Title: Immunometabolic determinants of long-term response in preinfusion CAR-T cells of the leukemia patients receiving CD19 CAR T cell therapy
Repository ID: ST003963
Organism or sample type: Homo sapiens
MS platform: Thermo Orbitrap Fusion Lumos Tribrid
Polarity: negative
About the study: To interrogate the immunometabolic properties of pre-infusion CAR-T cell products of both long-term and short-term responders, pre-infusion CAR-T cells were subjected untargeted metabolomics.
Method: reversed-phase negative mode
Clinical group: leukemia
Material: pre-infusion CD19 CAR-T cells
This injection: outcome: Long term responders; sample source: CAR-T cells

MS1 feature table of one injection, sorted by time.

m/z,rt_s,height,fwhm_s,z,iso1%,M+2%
503.0167,709,2.3e5,13,-,-,-
478.9977,709,2.3e5,13,-,-,-
405.0004,709,2.2e5,13,-,-,-
201.0004,709,2.2e5,15,-,-,-
355.0023,709,2.2e5,13,-,-,-
517.0131,709,2.2e5,13,-,-,-
199.0219,709,2.2e5,4,-,-,-
269.0042,709,2.1e5,14,-,-,-
429.0189,709,2.1e5,9,-,-,-
378.9846,709,2.1e5,12,-,-,-
280.9857,709,2.1e5,11,-,-,-
547.0235,709,2.1e5,8,-,-,-
502.9982,709,2.1e5,14,-,-,-
545.0072,709,2.1e5,10,-,-,-
305.0039,709,2.1e5,17,-,-,-
284.9815,709,2.1e5,12,-,-,-
364.9879,709,2.1e5,12,-,-,-
281.0043,709,2.1e5,13,-,-,-
450.9855,709,2.0e5,12,-,-,-
314.9908,709,2.0e5,11,-,-,-
585.0205,709,2.0e5,13,-,-,-
333.0181,709,2.0e5,15,-,-,-
545.0268,709,2.0e5,13,-,-,-
477.0195,709,2.0e5,13,-,-,-
462.9862,709,2.0e5,9,-,-,-
529.0144,709,2.0e5,8,-,-,-
591.0121,709,1.9e5,10,-,-,-
262.9944,709,1.9e5,14,-,-,-
322.9787,709,1.9e5,9,-,-,-
486.8780,709,1.9e5,4,-,-,-
382.9792,709,1.9e5,6,-,-,-
469.0131,709,1.8e5,15,-,-,-
508.9886,709,1.8e5,11,-,-,-
252.9752,709,1.8e5,7,-,-,-
519.0105,709,1.8e5,14,-,-,-
441.0195,709,1.8e5,11,-,-,-
571.0048,709,1.8e5,9,-,-,-
387.0272,709,1.8e5,13,-,-,-
286.9767,709,1.8e5,10,-,-,-
495.0295,709,1.8e5,12,-,-,-
362.9914,709,1.8e5,15,-,-,-
210.9994,709,1.8e5,11,-,-,-
178.9944,709,1.7e5,11,-,-,-
464.9824,709,1.7e5,12,-,-,-
390.9859,709,1.7e5,14,-,-,-
487.0044,709,1.7e5,13,-,-,-
593.0080,709,1.7e5,11,-,-,-
347.0144,709,1.7e5,15,-,-,-
335.0148,709,1.7e5,14,-,-,-
116.9960,709,1.7e5,15,-,-,-
486.9852,709,1.6e5,10,-,-,-
577.0335,709,1.6e5,10,-,-,-
517.0333,709,1.6e5,4,-,-,-
452.9822,709,1.5e5,15,-,-,-
327.0085,709,1.5e5,11,-,-,-
523.0231,709,1.5e5,15,-,-,-
498.9850,709,1.5e5,15,-,-,-
501.0374,709,1.5e5,16,-,-,-
467.0346,709,1.4e5,10,-,-,-
435.0276,709,1.4e5,15,-,-,-
478.9796,709,1.4e5,11,-,-,-
334.9782,709,1.4e5,12,-,-,-
555.0305,709,1.4e5,12,-,-,-
185.0034,709,1.3e5,14,-,-,-
475.0229,709,1.3e5,15,-,-,-
439.0214,709,1.3e5,10,-,-,-
173.0037,709,1.3e5,11,-,-,-
507.0293,709,1.3e5,11,-,-,-
471.0279,709,1.2e5,10,-,-,-
310.9795,709,1.2e5,4,-,-,-
509.0260,709,1.2e5,14,-,-,-
505.0326,709,1.2e5,6,-,-,-
510.9849,709,1.2e5,12,-,-,-
457.0328,709,1.2e5,9,-,-,-
399.0262,709,1.2e5,14,-,-,-
566.9909,709,1.2e5,13,-,-,-
451.0401,709,1.2e5,15,-,-,-
430.9807,709,1.1e5,6,-,-,-
380.9819,709,1.1e5,12,-,-,-
425.0250,709,1.1e5,12,-,-,-
488.9831,709,1.0e5,6,-,-,-
500.9830,709,1.0e5,8,-,-,-
483.0282,709,9.5e4,4,-,-,-
389.0065,710,4.0e5,12,-,-,-
384.9947,710,3.9e5,12,-,-,-
405.0180,710,3.5e5,13,-,-,-
533.0073,710,3.4e5,8,-,-,-
398.9911,710,3.3e5,9,-,-,-
466.9980,710,3.3e5,12,-,-,-
374.9909,710,3.3e5,12,-,-,-
399.0097,710,3.2e5,15,-,-,-
246.9839,710,3.2e5,11,-,-,-
320.9991,710,3.2e5,13,-,-,-
471.0103,710,3.1e5,12,-,-,-
380.9997,710,3.0e5,12,-,-,-
501.0009,710,3.0e5,11,-,-,-
430.9972,710,2.9e5,12,-,-,-
328.9872,710,2.9e5,12,-,-,-
396.9944,710,2.8e5,12,-,-,-
370.9964,710,2.7e5,13,-,-,-
432.9946,710,2.7e5,12,-,-,-
456.9947,710,2.7e5,12,-,-,-
484.9889,710,2.7e5,8,-,-,-
479.0166,710,2.6e5,13,-,-,-
214.9940,710,2.6e5,15,-,-,-
397.0123,710,2.6e5,13,-,-,-
422.9916,710,2.5e5,12,-,-,-
505.0130,710,2.5e5,14,-,-,-
531.0106,710,2.5e5,10,-,-,-
436.9883,710,2.5e5,12,-,-,-
424.9886,710,2.5e5,13,-,-,-
465.0007,710,2.4e5,12,-,-,-
343.0023,710,2.4e5,12,-,-,-
154.9929,710,2.4e5,13,-,-,-
487.0217,710,2.4e5,15,-,-,-
445.0129,710,2.4e5,15,-,-,-
470.9915,710,2.4e5,9,-,-,-
513.0008,710,2.4e5,11,-,-,-
250.9789,710,2.3e5,10,-,-,-
296.9810,710,2.3e5,13,-,-,-
315.0086,710,2.3e5,15,-,-,-
425.0065,710,2.3e5,13,-,-,-
236.9963,710,2.3e5,10,-,-,-
417.0182,710,2.3e5,12,-,-,-
550.9979,710,2.2e5,9,-,-,-
495.0100,710,2.2e5,13,-,-,-
516.9952,710,2.2e5,9,-,-,-
526.9982,710,2.2e5,9,-,-,-
392.9829,710,2.2e5,8,-,-,-
555.0100,710,2.2e5,12,-,-,-
437.0067,710,2.0e5,13,-,-,-
306.9845,710,2.0e5,12,-,-,-
482.9919,710,2.0e5,12,-,-,-
469.0309,710,2.0e5,11,-,-,-
395.0151,710,1.9e5,13,-,-,-
416.9822,710,1.9e5,9,-,-,-
573.0010,710,1.8e5,11,-,-,-
197.0042,710,1.7e5,15,-,-,-
407.0154,710,1.7e5,12,-,-,-
528.9947,710,1.7e5,11,-,-,-
613.0147,710,1.7e5,13,-,-,-
361.0122,710,1.7e5,17,-,-,-
428.9820,710,1.6e5,14,-,-,-
496.9886,710,1.6e5,13,-,-,-
346.9784,710,1.5e5,9,-,-,-
569.0259,710,1.5e5,14,-,-,-
185.9117,710,1.5e5,20,-,-,-
444.9757,710,1.5e5,6,-,-,-
511.0225,710,1.5e5,15,-,-,-
537.0007,710,1.5e5,14,-,-,-
576.9940,710,1.4e5,7,-,-,-
449.0245,710,1.4e5,15,-,-,-
530.9916,710,1.4e5,13,-,-,-
440.9823,710,1.4e5,9,-,-,-
499.0227,710,1.3e5,13,-,-,-
557.0274,710,1.3e5,7,-,-,-
370.9799,710,1.3e5,12,-,-,-
406.9799,710,1.3e5,7,-,-,-
393.0187,710,1.2e5,17,-,-,-
384.9759,710,1.1e5,4,-,-,-
360.9768,710,1.0e5,8,-,-,-
687.0330,710,8.9e4,3,-,-,-
451.0035,710,3.8e5,13,-,-,-
209.0036,710,3.2e5,15,-,-,-
483.0101,710,3.2e5,14,-,-,-
294.9844,710,3.1e5,12,-,-,-
379.0030,710,3.0e5,13,-,-,-
431.0163,710,2.9e5,14,-,-,-
549.0014,710,2.8e5,9,-,-,-
434.9918,710,2.7e5,13,-,-,-
142.9929,710,2.6e5,15,-,-,-
426.9851,710,2.3e5,12,-,-,-
485.0069,710,2.2e5,14,-,-,-
454.9977,710,2.0e5,11,-,-,-
372.9939,710,2.0e5,12,-,-,-
553.0146,710,2.0e5,13,-,-,-
467.0156,710,2.0e5,10,-,-,-
404.9821,710,1.9e5,13,-,-,-
491.0171,710,1.8e5,15,-,-,-
507.0105,710,1.8e5,12,-,-,-
245.0031,710,1.6e5,8,-,-,-
461.0256,710,1.6e5,14,-,-,-
413.0252,710,1.5e5,15,-,-,-
320.9823,710,1.5e5,12,-,-,-
387.0088,710,1.5e5,16,-,-,-
332.9831,710,1.4e5,6,-,-,-
597.0208,710,1.4e5,15,-,-,-
551.0359,710,1.3e5,10,-,-,-
277.0092,710,1.2e5,6,-,-,-
476.9827,710,1.2e5,14,-,-,-
418.9804,710,1.1e5,12,-,-,-
379.0212,710,1.0e5,11,-,-,-
336.9935,711,3.8e5,14,-,-,-
230.9871,711,2.8e5,13,-,-,-
490.9976,711,2.8e5,12,-,-,-
403.0031,711,2.6e5,13,-,-,-
477.0011,711,2.6e5,12,-,-,-
515.0163,711,2.4e5,14,-,-,-
480.9942,711,2.3e5,13,-,-,-
224.9962,711,2.2e5,12,-,-,-
118.9928,711,2.2e5,9,-,-,-
511.0044,711,2.1e5,11,-,-,-
402.9855,711,2.0e5,13,-,-,-
252.9913,711,1.9e5,14,-,-,-
377.0059,711,1.8e5,15,-,-,-
547.0044,711,1.8e5,12,-,-,-
290.9889,711,1.8e5,10,-,-,-
460.9884,711,1.7e5,10,-,-,-
485.0261,711,1.7e5,15,-,-,-
356.9816,711,1.7e5,11,-,-,-
248.9968,711,1.7e5,14,-,-,-
313.0110,711,1.5e5,15,-,-,-
337.0112,711,1.5e5,15,-,-,-
527.0167,711,1.5e5,15,-,-,-
527.0358,711,1.2e5,13,-,-,-
386.9910,712,3.8e5,13,-,-,-
204.9884,712,3.8e5,11,-,-,-
168.9899,712,3.0e5,7,-,-,-
435.0093,712,3.0e5,13,-,-,-
202.1219,712,2.9e5,13,-,-,-
162.9991,712,2.8e5,13,-,-,-
349.0129,712,2.7e5,14,-,-,-
521.0076,712,2.7e5,12,-,-,-
497.0075,712,2.5e5,13,-,-,-
264.9912,712,2.4e5,19,-,-,-
509.0077,712,2.4e5,14,-,-,-
489.0198,712,2.3e5,11,-,-,-
322.9955,712,2.3e5,14,-,-,-
444.9947,712,2.3e5,13,-,-,-
463.0228,712,2.2e5,13,-,-,-
541.0144,712,2.2e5,13,-,-,-
565.0136,712,2.2e5,10,-,-,-
492.9947,712,2.0e5,13,-,-,-
254.9876,712,2.0e5,14,-,-,-
504.9948,712,2.0e5,10,-,-,-
537.0194,712,1.9e5,16,-,-,-
222.9998,712,1.8e5,16,-,-,-
574.9981,712,1.8e5,8,-,-,-
623.0190,712,1.8e5,11,-,-,-
518.9915,712,1.8e5,13,-,-,-
567.0302,712,1.7e5,11,-,-,-
305.0240,712,1.7e5,14,-,-,-
321.0181,712,1.7e5,15,-,-,-
539.0174,712,1.7e5,12,-,-,-
365.0241,712,1.6e5,14,-,-,-
438.9856,712,1.6e5,15,-,-,-
535.0236,712,1.6e5,15,-,-,-
542.9913,712,1.5e5,15,-,-,-
552.9945,712,1.5e5,11,-,-,-
564.9933,712,1.5e5,7,-,-,-
571.0242,712,1.5e5,6,-,-,-
451.0217,712,1.4e5,14,-,-,-
419.0335,712,1.3e5,6,-,-,-
287.0129,712,1.1e5,7,-,-,-
136.8919,712,1.1e5,6,-,-,-
308.9807,712,9.8e4,3,-,-,-
376.9877,713,3.3e5,13,-,-,-
394.9976,713,2.5e5,14,-,-,-
412.9887,713,2.1e5,12,-,-,-
525.0200,713,1.8e5,13,-,-,-
583.0039,713,1.6e5,14,-,-,-
231.0056,713,1.3e5,7,-,-,-
562.9965,713,1.3e5,6,-,-,-
232.9850,713,1.3e5,7,-,-,-
445.0320,713,1.1e5,7,-,-,-
808.2858,713,3.3e5,9,-,-,-
146.9877,713,2.4e5,15,-,-,-
212.9109,713,1.9e5,7,-,-,-
506.9917,713,1.6e5,11,-,-,-
424.1781,713,1.4e5,2,-,-,-
579.0098,713,1.4e5,5,-,-,-
521.0263,713,1.2e5,6,-,-,-
524.9816,713,1.0e5,4,-,-,-
397.0304,713,1.0e5,5,-,-,-
523.0039,714,3.1e5,8,-,-,-
525.0014,714,1.8e5,12,-,-,-
497.0256,714,1.8e5,15,-,-,-
601.0322,714,1.7e5,6,-,-,-
587.0164,714,1.7e5,15,-,-,-
559.0044,714,1.6e5,14,-,-,-
121.9442,714,1.6e5,3,-,-,-
535.0042,714,1.6e5,15,-,-,-
669.0188,714,1.6e5,4,-,-,-
605.0071,714,1.6e5,9,-,-,-
514.9977,714,1.6e5,15,-,-,-
573.0214,714,1.5e5,5,-,-,-
550.2831,714,1.4e5,3,-,-,-
418.9165,714,1.1e5,3,-,-,-
270.9814,714,1.1e5,7,-,-,-
473.2834,714,1.0e5,6,-,-,-
369.0165,714,8.8e4,6,-,-,-
884.5398,714,8.8e4,5,-,-,-
532.9263,714,2.7e5,4,-,-,-
178.2927,714,2.4e5,13,-,-,-
350.9286,714,1.4e5,3,-,-,-
234.9999,714,1.3e5,5,-,-,-
589.0146,714,1.2e5,3,-,-,-
645.0226,714,1.0e5,3,-,-,-
657.0231,714,9.4e4,8,-,-,-
119.9472,715,4.0e5,6,-,-,-
497.1681,715,3.2e5,3,-,-,-
885.5503,715,3.1e5,6,1,51,-
447.1349,715,2.5e5,3,-,-,-
365.1408,715,1.7e5,3,-,-,-
519.1498,715,1.6e5,3,-,-,-
481.0307,715,7.9e4,6,-,-,-
333.9385,715,3.8e5,5,-,-,-
265.9511,715,2.3e5,5,-,-,-
102.9570,715,1.1e5,5,-,-,-
469.9134,716,2.8e5,5,-,-,-
401.9260,716,2.2e5,5,-,-,-
238.9318,716,2.1e5,4,-,-,-
323.9098,716,1.1e5,4,-,-,-
308.9166,716,8.2e4,3,-,-,-
306.9196,717,2.2e5,5,-,-,-
537.9012,717,2.1e5,3,-,-,-
374.9070,717,1.6e5,4,-,-,-
578.8693,717,1.5e5,3,-,-,-
605.8883,717,1.3e5,4,-,-,-
300.9797,717,1.2e5,5,-,-,-
646.8572,717,8.1e4,3,-,-,-
661.3983,717,7.0e4,3,-,-,-
894.5489,717,6.6e4,5,-,-,-
257.9389,717,6.1e4,6,-,-,-
166.9937,717,5.8e4,6,-,-,-
588.8981,717,3.5e5,3,-,-,-
656.8858,717,1.7e5,3,-,-,-
442.8946,717,1.7e5,4,-,-,-
510.8818,717,1.4e5,5,-,-,-
468.8969,717,1.1e5,3,-,-,-
604.8730,717,9.5e4,3,-,-,-
118.9270,717,8.5e4,13,-,-,-
133.9238,717,7.8e4,8,-,-,-
400.9096,717,7.4e4,3,-,-,-
314.9891,717,5.7e4,5,-,-,-
499.0218,717,5.0e4,5,-,-,-
101.9339,718,1.4e5,8,-,-,-
536.8851,718,9.8e4,3,-,-,-
367.9069,718,9.2e4,5,-,-,-
581.5267,718,8.3e4,3,-,-,-
724.8736,718,8.3e4,3,-,-,-
596.4113,718,7.8e4,2,-,-,-
184.9166,718,7.3e4,5,-,-,-
113.9264,718,7.2e4,8,-,-,-
342.8732,718,6.1e4,3,-,-,-
548.4067,718,6.0e4,3,-,-,-
343.0201,718,5.4e4,5,-,-,-
852.5767,718,6.0e4,10,-,-,-
118.9243,720,1.2e5,6,-,-,-
142.9291,720,6.3e4,6,-,-,-
396.8915,721,1.8e5,4,-,-,-
299.9194,721,7.4e4,6,-,-,-
398.8870,721,6.9e4,4,-,-,-
464.8788,721,5.9e4,4,-,-,-
328.9041,721,1.7e5,4,-,-,-
294.9536,721,8.3e4,2,-,-,-
362.9416,721,7.1e4,2,-,-,-
330.8995,721,6.9e4,4,-,-,-
226.9661,722,2.5e5,3,-,-,-
163.8977,722,2.2e5,6,-,-,-
260.9165,722,1.5e5,5,-,-,-
165.8946,722,7.9e4,6,-,-,-
262.9119,722,5.7e4,5,-,-,-
476.8344,722,5.6e4,2,-,-,-
148.9500,722,5.1e4,4,-,-,-
378.9188,722,5.0e4,11,-,-,-
130.9838,722,3.3e5,4,1,11,15
119.9077,722,1.8e5,6,-,-,-
272.9592,722,1.7e5,2,-,-,-
310.9314,722,1.0e5,6,-,-,-
147.9471,722,8.3e4,5,-,-,-
374.8972,722,6.8e4,3,-,-,-
101.9415,722,6.7e4,5,-,-,-
424.9116,722,5.6e4,2,-,-,-
460.8574,722,5.6e4,4,-,-,-
121.9048,722,5.2e4,9,-,-,-
342.8553,723,3.2e5,4,-,-,-
390.8745,723,2.9e5,4,-,-,-
102.9336,723,2.4e5,4,-,-,-
434.8721,723,2.0e5,2,-,-,-
308.9059,723,1.9e5,3,-,-,-
454.8408,723,1.5e5,3,-,-,-
177.9034,723,1.4e5,5,1,15,34
436.8676,723,1.4e5,2,-,-,-
418.8950,723,1.3e5,2,-,-,-
458.8623,723,1.2e5,5,-,-,-
118.9664,723,1.2e5,4,-,-,-
472.8131,723,1.2e5,2,-,-,-
440.8893,723,1.2e5,4,-,-,-
104.9291,723,1.1e5,4,-,-,-
344.8517,723,1.1e5,4,-,-,-
392.8702,723,1.0e5,4,-,-,-
356.9243,723,9.5e4,2,-,-,-
438.8640,723,8.2e4,3,-,-,-
504.8554,723,8.1e4,3,-,-,-
130.9367,723,8.0e4,4,-,-,-
136.8947,723,7.3e4,6,-,-,-
522.8281,723,6.8e4,3,-,-,-
408.8472,723,6.7e4,4,-,-,-
303.9123,723,6.1e4,3,-,-,-
